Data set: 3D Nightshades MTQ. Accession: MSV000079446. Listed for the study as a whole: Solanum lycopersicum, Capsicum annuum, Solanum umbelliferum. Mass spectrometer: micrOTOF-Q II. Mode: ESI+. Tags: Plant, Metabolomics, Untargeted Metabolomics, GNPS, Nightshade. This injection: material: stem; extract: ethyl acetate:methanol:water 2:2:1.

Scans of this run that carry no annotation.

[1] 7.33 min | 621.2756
{290.120, 12}
{291.108, 13}
{332.159, 15}
{394.210, 29}
{414.229, 11}
{416.224, 14}
{456.262, 13}
{476.285, 32}
{478.282, 34}
{540.334, 100}
{558.356, 31}
{561.590, 84}
{562.593, 22}
{593.634, 15}

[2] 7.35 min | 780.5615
{125.076, 19}
{147.073, 64}
{184.187, 100}
{441.510, 12}
{465.521, 13}
{575.852, 62}
{576.859, 33}
{577.859, 7}
{597.846, 94}
{598.852, 41}
{599.854, 10}
{721.915, 32}
{722.918, 18}
{723.935, 7}

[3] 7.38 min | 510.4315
{180.102, 1}
{194.121, 3}
{206.118, 4}
{508.411, 50}
{510.427, 100}

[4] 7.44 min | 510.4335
{124.110, 1}
{180.100, 1}
{194.120, 4}
{195.123, 1}
{206.116, 4}
{220.131, 1}
{310.256, 2}
{311.257, 1}
{507.346, 1}
{508.412, 22}
{510.430, 100}

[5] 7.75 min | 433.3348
{105.070, 6}
{107.088, 13}
{119.089, 15}
{133.094, 11}
{137.090, 12}
{145.091, 8}
{147.090, 7}
{159.113, 10}
{161.093, 8}
{163.113, 59}
{164.125, 9}
{165.091, 100}
{166.098, 15}
{205.115, 15}

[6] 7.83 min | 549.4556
{93.069, 26}
{95.083, 22}
{107.083, 44}
{109.099, 23}
{121.102, 34}
{133.100, 25}
{135.119, 44}
{261.224, 100}
{412.393, 48}
{495.421, 39}
{513.431, 85}
{514.431, 23}
{547.460, 63}
{549.454, 22}

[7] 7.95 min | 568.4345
{119.086, 70}
{131.085, 39}
{133.101, 48}
{145.101, 63}
{157.102, 42}
{159.117, 40}
{171.118, 36}
{173.134, 36}
{183.117, 35}
{197.135, 40}
{209.133, 54}
{211.150, 41}
{223.152, 36}
{476.363, 100}

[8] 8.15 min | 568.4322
{105.070, 43}
{107.084, 43}
{119.087, 84}
{121.100, 44}
{133.098, 42}
{145.103, 100}
{157.102, 74}
{159.119, 53}
{183.118, 48}
{209.134, 58}
{211.151, 42}
{223.150, 42}
{310.313, 40}
{476.366, 71}

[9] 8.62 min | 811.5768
{184.213, 43}
{198.251, 63}
{346.253, 56}
{519.726, 36}
{533.744, 49}
{534.737, 46}
{575.955, 40}
{693.379, 73}
{726.022, 100}
{727.023, 57}
{739.250, 63}
{744.043, 63}
{808.133, 39}
{809.228, 49}

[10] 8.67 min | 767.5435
{217.226, 63}
{308.291, 61}
{314.377, 34}
{363.339, 30}
{477.532, 38}
{599.783, 100}
{641.722, 46}
{648.210, 48}
{667.820, 46}
{681.756, 36}
{765.895, 35}

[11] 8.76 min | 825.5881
{281.249, 6}
{337.295, 2}
{519.292, 3}
{805.751, 4}
{821.566, 3}
{822.559, 3}
{825.584, 100}

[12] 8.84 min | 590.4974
{105.067, 9}
{131.087, 8}
{172.112, 9}
{176.141, 9}
{185.137, 9}
{186.127, 13}
{254.195, 10}
{270.222, 90}
{271.225, 32}
{362.281, 47}
{363.284, 23}
{364.295, 10}
{498.419, 21}
{590.492, 100}

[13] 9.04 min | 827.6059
{145.106, 4}
{165.115, 5}
{395.381, 7}
{396.389, 8}
{827.595, 100}

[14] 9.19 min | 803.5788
{341.311, 16}
{519.287, 100}
{520.282, 28}
{521.279, 15}
{525.333, 71}
{526.332, 20}
{575.503, 12}
{601.535, 13}

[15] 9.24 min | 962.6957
{337.284, 2}
{389.288, 2}
{525.321, 2}
{681.453, 3}
{683.331, 7}
{805.558, 3}
{955.515, 2}
{960.662, 81}
{961.160, 100}
{962.690, 78}

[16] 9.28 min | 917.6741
{307.266, 4}
{308.268, 4}
{309.277, 2}
{635.424, 1}
{637.424, 1}
{811.401, 1}
{913.022, 1}
{917.663, 100}

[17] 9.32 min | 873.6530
{307.273, 2}
{308.258, 2}
{873.642, 100}

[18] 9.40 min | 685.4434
{439.209, 2}
{685.439, 100}

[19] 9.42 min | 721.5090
{307.120, 4}
{327.081, 9}
{383.147, 12}
{439.208, 19}
{440.206, 13}
{495.270, 100}
{496.276, 22}
{551.331, 74}
{552.320, 14}
{607.392, 34}
{608.399, 7}
{663.450, 5}
{685.432, 18}
{686.414, 3}

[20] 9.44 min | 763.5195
{97.074, 5}
{98.070, 3}
{101.071, 100}
{102.074, 9}
{102.130, 15}
{103.130, 5}
{184.076, 7}
{439.217, 5}
{495.267, 5}
{759.595, 3}
{760.602, 18}

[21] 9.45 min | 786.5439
{123.094, 13}
{124.090, 100}
{125.002, 8}
{125.081, 12}
{184.074, 41}
{184.142, 4}
{185.079, 6}
{186.085, 4}
{384.139, 5}
{439.205, 4}
{495.266, 18}
{496.270, 8}
{551.332, 9}
{552.321, 11}

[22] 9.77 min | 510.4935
{142.160, 9}
{212.238, 6}
{226.258, 28}
{227.262, 7}
{244.238, 3}
{254.254, 6}
{268.268, 100}
{269.271, 25}
{270.270, 3}
{282.280, 4}
{286.277, 28}
{496.408, 3}
{507.336, 3}

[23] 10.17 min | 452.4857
{242.254, 13}
{452.480, 100}

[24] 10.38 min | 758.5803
{124.997, 10}
{184.076, 100}
{263.238, 7}
{453.236, 4}
{489.315, 6}
{496.343, 4}
{498.377, 5}
{499.372, 4}
{600.530, 4}
{643.456, 21}
{644.476, 18}
{645.454, 5}
{662.480, 5}
{755.474, 5}

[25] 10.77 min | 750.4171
{147.116, 3}
{151.070, 5}
{313.276, 2}
{321.258, 2}
{387.214, 3}
{631.411, 2}
{693.352, 6}
{694.345, 5}
{709.379, 100}
{710.380, 43}
{711.376, 48}
{712.382, 10}

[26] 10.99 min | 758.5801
{71.021, 5}
{125.000, 14}
{184.078, 100}
{185.081, 7}
{327.249, 3}
{351.222, 3}
{475.219, 4}
{476.252, 4}
{479.256, 3}
{493.417, 5}
{643.447, 7}
{755.226, 5}
{755.458, 7}
{756.508, 9}
